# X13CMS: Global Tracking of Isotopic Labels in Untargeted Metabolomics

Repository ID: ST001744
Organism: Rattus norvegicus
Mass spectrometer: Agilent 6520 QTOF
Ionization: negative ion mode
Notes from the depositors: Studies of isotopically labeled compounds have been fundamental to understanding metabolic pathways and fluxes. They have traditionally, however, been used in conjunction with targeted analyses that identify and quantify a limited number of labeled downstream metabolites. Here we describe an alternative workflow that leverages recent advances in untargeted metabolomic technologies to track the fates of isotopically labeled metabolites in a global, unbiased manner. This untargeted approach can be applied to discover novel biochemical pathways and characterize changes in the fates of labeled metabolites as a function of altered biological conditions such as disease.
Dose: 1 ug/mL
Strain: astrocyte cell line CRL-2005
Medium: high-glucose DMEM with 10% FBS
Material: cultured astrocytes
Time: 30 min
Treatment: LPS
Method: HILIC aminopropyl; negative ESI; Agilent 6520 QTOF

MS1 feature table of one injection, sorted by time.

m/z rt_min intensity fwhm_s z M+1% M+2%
798.988 18.04 3.2e3 4 - - -
833.971 18.04 3.2e3 7 - - -
813.956 18.04 2.7e3 10 - - -
974.911 18.04 2.5e3 38 - - -
726.902 18.06 9.8e3 74 - - -
808.904 18.06 8.8e3 71 - - -
600.005 18.06 3.7e3 8 - - -
682.000 18.06 3.3e3 12 - - -
484.992 18.06 3.1e3 7 - - -
339.939 18.06 2.9e3 83 - - -
837.920 18.06 2.4e3 5 - - -
1028.877 18.06 2.4e3 27 1 89 -
1019.965 18.07 2.7e3 8 - - -
865.905 18.07 2.3e3 24 - - -
891.432 18.07 2.3e3 7 - - -
575.981 18.09 2.9e3 25 - - -
1043.928 18.09 2.5e3 6 - - -
586.009 18.10 7.1e3 59 - - -
892.912 18.10 2.9e3 38 - - -
903.947 18.10 2.9e3 4 - - -
950.881 18.10 2.3e3 29 - - -
866.862 18.12 4.6e3 50 - - -
948.865 18.12 3.8e3 57 - - -
809.934 18.12 3.5e3 37 - - -
739.956 18.12 3.5e3 7 - - -
1042.973 18.12 3.0e3 14 - - -
482.897 18.12 2.6e3 5 - - -
901.909 18.12 2.6e3 14 - - -
668.000 18.13 7.3e3 28 - - -
880.958 18.13 2.9e3 15 - - -
836.896 18.13 2.4e3 7 - - -
724.902 18.15 9.4e3 73 - - -
784.862 18.15 6.1e3 68 - - -
424.011 18.15 4.0e3 86 - - -
725.940 18.15 3.8e3 19 - - -
707.978 18.15 3.1e3 33 - - -
821.946 18.15 3.1e3 7 - - -
842.824 18.15 2.6e3 11 - - -
737.903 18.15 2.6e3 19 - - -
646.901 18.16 3.7e3 57 - - -
946.874 18.16 2.9e3 28 - - -
868.879 18.16 2.8e3 37 - - -
834.932 18.16 2.7e3 44 - - -
727.942 18.18 3.3e3 47 - - -
1076.930 18.18 2.8e3 7 - - -
789.954 18.18 2.7e3 26 - - -
893.985 18.18 2.4e3 9 - - -
810.907 18.20 3.9e3 81 - - -
506.012 18.20 3.8e3 36 - - -
903.931 18.20 3.2e3 10 - - -
937.979 18.20 3.1e3 8 - - -
752.939 18.20 3.0e3 14 - - -
392.992 18.20 2.8e3 58 - - -
741.922 18.20 2.7e3 5 - - -
1020.931 18.20 2.5e3 8 - - -
893.995 18.20 2.4e3 16 - - -
657.961 18.21 2.9e3 8 - - -
847.934 18.21 2.8e3 22 - - -
745.010 18.21 2.5e3 21 - - -
474.995 18.21 2.5e3 37 - - -
1031.889 18.21 2.3e3 19 - - -
623.995 18.23 7.5e3 45 - - -
402.975 18.23 3.8e3 89 - - -
845.959 18.23 3.6e3 30 - - -
503.944 18.23 3.5e3 12 - - -
421.941 18.23 3.3e3 52 - - -
645.957 18.23 3.1e3 28 - - -
765.941 18.23 2.8e3 22 - - -
762.815 18.23 2.5e3 7 - - -
820.972 18.24 3.9e3 8 - - -
506.002 18.24 3.7e3 53 - - -
867.900 18.24 2.9e3 30 - - -
403.030 18.24 2.9e3 12 - - -
775.953 18.24 2.5e3 7 - - -
905.907 18.24 2.5e3 19 - - -
644.900 18.26 9.5e3 73 - - -
705.994 18.26 6.8e3 43 - - -
812.028 18.26 4.1e3 20 - - -
717.008 18.26 4.0e3 10 - - -
342.009 18.26 3.7e3 92 - - -
739.948 18.26 3.5e3 8 - - -
927.941 18.26 2.8e3 28 - - -
505.940 18.26 2.5e3 22 - - -
493.979 18.26 2.4e3 34 - - -
738.974 18.27 4.4e3 12 - - -
704.862 18.27 3.9e3 56 - - -
649.026 18.27 2.6e3 14 - - -
881.892 18.27 2.3e3 18 - - -
648.039 18.29 1.0e4 43 - - -
560.898 18.29 8.8e3 78 - - -
730.039 18.29 8.5e3 40 - - -
504.015 18.29 8.1e3 78 - - -
782.863 18.29 4.5e3 70 - - -
320.970 18.29 4.0e3 88 - - -
751.961 18.29 2.9e3 9 - - -
703.916 18.29 2.5e3 22 - - -
700.859 18.31 5.6e3 64 - - -
411.976 18.31 2.8e3 58 - - -
783.904 18.31 2.6e3 28 - - -
642.899 18.32 9.8e3 77 - - -
119.048 18.32 8.1e3 9 - - -
864.866 18.32 3.5e3 63 - - -
820.954 18.32 3.2e3 8 - - -
625.992 18.32 3.0e3 27 - - -
587.940 18.32 2.9e3 8 - - -
903.918 18.32 2.7e3 8 - - -
563.961 18.32 2.5e3 18 - - -
763.976 18.34 4.4e3 28 - - -
618.856 18.34 4.3e3 71 - - -
996.911 18.34 2.7e3 7 - - -
893.976 18.34 2.4e3 10 - - -
238.029 18.35 1.0e4 54 - - -
377.990 18.35 9.1e3 63 - - -
340.013 18.35 8.2e3 91 - - -
517.946 18.35 4.1e3 71 - - -
564.900 18.35 3.6e3 52 - - -
379.988 18.35 3.2e3 69 - - -
567.024 18.35 3.1e3 14 - - -
717.033 18.35 3.0e3 8 - - -
799.896 18.35 2.5e3 9 - - -
437.951 18.35 2.4e3 9 - - -
541.995 18.37 7.6e3 47 - - -
272.016 18.37 4.4e3 55 - - -
283.053 18.37 4.3e3 23 - - -
728.906 18.37 3.9e3 95 - - -
461.990 18.37 3.2e3 42 - - -
157.028 18.37 2.9e3 39 - - -
670.955 18.37 2.7e3 5 - - -
762.844 18.37 2.7e3 8 - - -
924.826 18.37 2.4e3 16 - - -
562.898 18.38 9.3e3 77 - - -
681.974 18.38 4.7e3 9 - - -
787.983 18.38 4.6e3 35 - - -
845.947 18.38 3.7e3 8 - - -
739.923 18.38 3.7e3 9 - - -
864.855 18.38 3.2e3 7 - - -
823.904 18.38 3.1e3 43 - - -
335.032 18.40 7.5e3 88 - - -
499.041 18.40 5.7e3 153 - - -
681.949 18.40 5.1e3 29 - - -
342.931 18.40 4.6e3 54 - - -
643.962 18.40 3.7e3 8 - - -
856.957 18.40 3.5e3 6 - - -
682.019 18.40 3.3e3 20 - - -
683.948 18.40 3.2e3 32 - - -
482.896 18.40 2.9e3 19 - - -
577.906 18.40 2.5e3 14 - - -
927.918 18.40 2.4e3 8 - - -
422.015 18.42 9.5e3 82 - - -
668.002 18.42 5.9e3 24 - - -
599.951 18.42 4.6e3 33 - - -
600.018 18.42 4.2e3 23 - - -
456.854 18.42 3.1e3 15 - - -
659.913 18.42 3.0e3 35 - - -
842.821 18.42 2.9e3 31 - - -
799.876 18.42 2.7e3 15 - - -
396.893 18.43 9.1e3 74 - - -
417.035 18.43 8.0e3 93 - - -
561.970 18.43 3.9e3 71 - - -
741.911 18.43 3.1e3 21 - - -
622.855 18.43 3.0e3 37 - - -
459.991 18.45 8.1e3 75 - - -
436.019 18.45 6.4e3 45 1 34 -
518.019 18.45 5.0e3 26 - - -
643.970 18.45 3.7e3 17 - - -
786.869 18.45 3.6e3 52 - - -
601.948 18.45 3.1e3 76 - - -
506.949 18.45 2.9e3 6 - - -
398.891 18.46 8.6e3 82 - - -
702.858 18.46 6.7e3 68 - - -
400.889 18.46 3.2e3 31 - - -
868.864 18.46 2.9e3 16 - - -
174.037 18.46 2.7e3 62 - - -
297.984 18.46 2.4e3 63 - - -
575.978 18.46 2.3e3 18 - - -
635.859 18.46 2.3e3 8 - - -
257.057 18.46 2.3e3 4 - - -
478.896 18.48 7.4e3 69 - - -
529.056 18.48 5.2e3 7 - - -
680.819 18.48 3.0e3 34 - - -
669.968 18.48 2.8e3 8 - - -
321.032 18.48 2.5e3 35 - - -
480.895 18.49 7.6e3 67 - - -
295.988 18.49 6.6e3 77 - - -
447.054 18.49 6.4e3 22 - - -
253.030 18.49 6.0e3 85 - - -
318.886 18.49 4.2e3 54 - - -
536.854 18.49 3.9e3 69 - - -
435.949 18.49 3.7e3 62 - - -
543.990 18.49 3.0e3 53 - - -
421.941 18.49 2.8e3 28 - - -
758.826 18.49 2.7e3 22 - - -
354.018 18.51 6.3e3 46 - - -
620.855 18.51 5.3e3 64 - - -
174.930 18.51 5.0e3 127 - - -
232.888 18.51 4.9e3 119 - - -
214.008 18.51 3.6e3 27 - - -
719.073 18.51 2.8e3 5 - - -
482.906 18.51 2.6e3 5 - - -
703.902 18.51 2.5e3 21 - - -
